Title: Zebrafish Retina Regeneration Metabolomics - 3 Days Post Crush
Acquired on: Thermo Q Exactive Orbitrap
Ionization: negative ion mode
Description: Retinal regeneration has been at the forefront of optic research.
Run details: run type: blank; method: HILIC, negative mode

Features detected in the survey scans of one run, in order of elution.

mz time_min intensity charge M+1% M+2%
157.051 10.69 3.9e4 - - -
115.029 10.69 2.5e4 - - -
164.046 10.71 2.9e4 - - -
219.978 10.71 2.4e4 - - -
130.040 10.72 1.3e5 - - -
387.027 10.72 3.8e4 - - -
152.046 10.72 2.4e4 - - -
270.899 10.72 2.4e4 - - -
80.916 10.72 2.3e4 - - -
110.024 10.74 6.8e4 - - -
217.008 10.74 3.1e4 - - -
158.072 10.74 2.4e4 - - -
135.019 10.76 4.1e4 - - -
131.035 10.76 3.0e4 - - -
474.969 10.76 2.3e4 - - -
157.976 10.76 2.1e4 - - -
160.943 10.76 1.8e4 - - -
136.862 10.78 2.5e4 - - -
158.035 10.79 3.2e4 - - -
366.994 10.79 3.0e4 - - -
168.030 10.79 2.8e4 - - -
135.970 10.79 2.0e4 - - -
104.024 10.81 2.3e5 - - -
472.918 10.81 2.5e4 - - -
172.954 10.81 2.0e4 - - -
147.056 10.81 2.0e4 - - -
96.975 10.81 1.9e4 - - -
232.976 10.83 1.5e5 - - -
111.044 10.83 2.8e4 - - -
317.983 10.83 2.7e4 - - -
254.959 10.83 1.9e4 - - -
116.930 10.85 6.7e4 - - -
490.874 10.85 3.2e4 - - -
126.019 10.85 3.0e4 - - -
94.029 10.85 2.6e4 - - -
434.933 10.88 3.2e4 - - -
172.961 10.88 2.0e4 - - -
158.090 10.90 2.7e4 - - -
92.032 10.90 2.2e4 - - -
128.017 10.90 1.9e4 - - -
